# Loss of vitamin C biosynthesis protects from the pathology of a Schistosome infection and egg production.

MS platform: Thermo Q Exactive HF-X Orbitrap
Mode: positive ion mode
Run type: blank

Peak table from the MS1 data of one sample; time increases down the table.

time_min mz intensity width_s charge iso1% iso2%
7.29 537.394 5.2e4 24 - - -
7.29 430.242 5.0e4 5 - - -
7.29 313.174 4.5e4 33 - - -
7.29 441.296 4.4e4 15 - - -
7.29 158.081 4.4e4 14 - - -
7.31 157.133 4.1e4 5 - - -
7.31 311.133 3.8e4 11 - - -
7.33 132.079 4.2e5 13 - - -
7.33 80.948 3.3e5 54 - - -
7.33 91.054 3.1e5 11 - - -
7.33 176.091 1.7e5 11 - - -
7.33 81.070 1.5e5 11 - - -
7.33 248.058 1.5e5 9 - - -
7.33 164.029 1.2e5 6 - - -
7.33 112.075 9.9e4 16 - - -
7.33 269.110 9.4e4 8 - - -
7.33 141.066 9.2e4 10 - - -
7.33 297.082 7.3e4 13 - - -
7.33 132.070 6.8e4 13 - - -
7.33 344.981 6.0e4 21 - - -
7.33 292.034 5.6e4 38 - - -
7.33 406.984 5.6e4 17 - - -
7.33 344.227 5.3e4 41 - - -
7.33 139.122 5.0e4 24 - - -
7.33 173.092 4.6e4 32 - - -
7.33 163.086 4.2e4 25 - - -
7.33 105.070 3.9e4 9 - - -
7.35 383.114 1.9e5 8 - - -
7.35 130.086 1.3e5 17 - - -
7.35 209.153 6.1e4 23 - - -
7.35 452.320 4.9e4 28 - - -
7.35 365.206 4.4e4 23 - - -
7.35 77.862 3.9e4 31 - - -
7.35 151.086 3.7e4 16 - - -
7.37 219.026 8.5e5 9 1 7 7
7.37 244.078 2.4e5 9 - - -
7.37 112.895 1.7e5 37 - - -
7.37 110.071 7.4e4 43 - - -
7.37 118.064 6.5e4 21 - - -
7.37 230.247 6.5e4 26 - - -
7.37 132.084 6.1e4 15 - - -
7.39 258.109 1.2e6 10 1 8 -
7.39 124.087 5.6e5 32 - - -
7.39 391.101 2.8e5 7 - - -
7.39 405.198 2.5e5 25 1 34 -
7.39 280.091 1.8e5 9 - - -
7.39 575.128 1.2e5 8 - - -
7.39 239.094 1.2e5 7 - - -
7.39 143.081 1.2e5 23 - - -
7.39 82.945 1.1e5 56 - - -
7.39 212.089 1.1e5 13 - - -
7.39 120.041 1.0e5 9 - - -
7.39 148.096 9.6e4 22 - - -
7.39 320.064 9.3e4 11 - - -
7.39 98.060 9.3e4 11 - - -
7.39 664.453 8.8e4 18 - - -
7.39 198.123 8.6e4 33 - - -
7.39 772.272 8.4e4 22 - - -
7.39 322.999 7.9e4 11 - - -
7.39 270.119 5.4e4 9 - - -
7.39 390.104 5.4e4 8 - - -
7.41 407.074 3.0e5 8 - - -
7.41 202.180 1.6e5 6 - - -
7.41 307.025 1.4e5 11 - - -
7.41 172.116 1.3e5 36 - - -
7.41 209.068 1.1e5 11 - - -
7.41 120.090 1.1e5 14 - - -
7.41 406.078 8.9e4 5 - - -
7.41 98.096 7.3e4 23 - - -
7.41 236.148 6.4e4 30 - - -
7.41 172.096 6.3e4 17 - - -
7.41 560.326 5.4e4 14 - - -
7.41 356.069 5.0e4 13 - - -
7.41 251.049 4.9e4 8 - - -
7.43 185.032 1.4e6 8 - - -
7.43 162.076 2.6e5 86 - - -
7.43 128.070 2.5e5 60 - - -
7.43 616.175 1.6e5 10 1 36 -
7.43 430.087 1.3e5 15 - - -
7.43 212.101 1.0e5 6 - - -
7.43 202.107 9.9e4 7 - - -
7.43 637.302 9.6e4 19 - - -
7.43 403.179 8.5e4 33 - - -
7.43 277.061 8.3e4 11 - - -
7.43 213.093 6.7e4 16 - - -
7.43 193.094 6.5e4 14 - - -
7.43 89.107 5.8e4 24 - - -
7.43 152.031 5.5e4 6 - - -
7.43 161.092 5.4e4 17 - - -
7.43 152.070 4.2e4 7 - - -
7.45 74.060 1.2e6 15 - - -
7.45 151.047 1.7e5 8 - - -
7.45 118.064 8.7e4 13 - - -
7.45 178.122 8.2e4 44 - - -
7.45 167.081 6.7e4 42 - - -
7.45 187.030 6.5e4 7 - - -
7.45 112.050 6.4e4 30 - - -
7.45 164.128 4.9e4 10 - - -
7.45 388.253 4.4e4 9 - - -
7.45 77.816 4.3e4 13 - - -
7.47 130.159 1.2e5 37 - - -
7.47 354.284 9.3e4 34 - - -
7.47 300.469 8.6e4 16 - - -
7.47 90.039 7.5e4 16 - - -
7.47 370.294 6.9e4 31 - - -
7.47 391.283 6.4e4 17 - - -
7.47 248.953 5.2e4 16 - - -
7.47 151.096 5.2e4 23 - - -
7.47 140.107 4.0e4 14 - - -
7.48 147.073 4.0e5 6 - - -
7.48 147.110 2.4e5 6 - - -
7.48 164.091 6.1e4 14 - - -
7.48 232.979 5.3e4 10 - - -
7.48 180.086 5.2e4 31 - - -
7.50 127.086 8.9e4 18 - - -
7.50 170.096 8.8e4 15 - - -
7.50 109.101 8.0e4 10 - - -
7.50 190.107 5.3e4 10 - - -
7.52 126.022 1.0e5 8 - - -
7.52 316.210 6.8e4 7 - - -
7.52 150.058 6.0e4 13 - - -
7.54 70.065 1.5e5 15 - - -
7.54 123.079 9.1e4 8 - - -
7.56 171.076 1.0e6 9 - - -
7.56 147.109 5.0e5 8 - - -
7.56 96.922 2.5e5 25 - - -
7.56 195.122 1.3e5 25 - - -
7.56 142.097 5.0e4 38 - - -
7.58 146.092 5.9e5 11 - - -
7.58 126.055 2.6e5 65 - - -
7.58 699.254 1.1e5 33 - - -
7.58 228.195 7.3e4 29 - - -
7.58 105.074 5.0e4 13 - - -
7.60 130.078 3.7e5 13 - - -
7.60 225.383 2.3e5 10 - - -
7.60 546.398 1.9e5 10 - - -
7.60 146.081 1.8e5 13 - - -
7.60 107.060 1.7e5 13 - - -
7.60 369.121 1.3e5 14 - - -
7.60 84.042 8.9e4 21 - - -
7.60 313.175 5.9e4 5 - - -
7.60 193.001 5.3e4 39 - - -
7.60 105.070 5.3e4 10 - - -
7.62 130.023 3.9e5 7 - - -
7.62 186.123 3.2e5 128 - - -
7.62 130.057 1.9e5 9 - - -
7.62 395.022 1.6e5 7 - - -
7.62 373.097 1.0e5 31 - - -
7.64 101.071 1.4e6 11 - - -
7.64 130.047 5.8e5 8 - - -
7.64 229.118 4.8e5 9 - - -
7.64 469.276 4.0e5 8 - - -
7.64 130.045 2.7e5 16 - - -
7.64 226.971 2.0e5 10 - - -
7.64 131.046 1.3e5 14 - - -
7.64 590.424 1.0e5 25 - - -
7.64 148.559 8.1e4 9 - - -
7.64 115.086 7.3e4 11 - - -
7.66 207.014 1.1e6 9 - - -
7.66 148.073 5.6e5 6 - - -
7.66 247.128 4.6e5 8 - - -
7.66 375.064 3.1e5 7 - - -
7.66 463.145 2.6e5 31 - - -
7.66 222.987 1.8e5 10 - - -
7.66 358.163 1.7e5 6 - - -
7.66 85.028 1.7e5 11 - - -
7.66 82.065 1.7e5 10 - - -
7.66 125.107 1.6e5 10 - - -
7.66 295.102 1.4e5 15 - - -
7.66 264.972 1.3e5 13 - - -
7.66 417.003 1.3e5 9 - - -
7.66 300.470 1.1e5 14 - - -
7.66 228.231 1.1e5 11 - - -
7.66 112.039 1.0e5 16 - - -
7.66 141.065 1.0e5 18 - - -
7.66 401.029 9.3e4 9 - - -
7.66 137.070 9.2e4 14 - - -
7.66 145.615 8.9e4 10 - - -
7.66 157.097 8.7e4 17 - - -
7.66 77.860 8.4e4 15 - - -
7.66 379.048 7.8e4 13 - - -
7.66 209.012 7.5e4 23 - - -
7.66 527.140 6.7e4 6 - - -
7.66 402.127 6.6e4 21 - - -
7.66 700.251 6.5e4 19 - - -
7.67 80.049 4.7e5 14 - - -
7.67 222.054 2.2e5 6 - - -
7.67 97.039 2.1e5 6 - - -
7.67 225.053 1.8e5 6 - - -
7.67 166.107 1.6e5 10 - - -
7.67 300.472 1.3e5 9 - - -
7.67 114.073 9.4e4 58 - - -
7.67 77.872 8.9e4 13 - - -
7.67 233.113 8.9e4 10 - - -
7.67 77.815 8.7e4 19 - - -
7.67 322.077 8.4e4 30 - - -
7.67 155.154 8.3e4 14 - - -
7.67 77.804 8.0e4 10 - - -
7.67 85.041 6.9e4 7 - - -
7.67 166.097 6.4e4 44 - - -
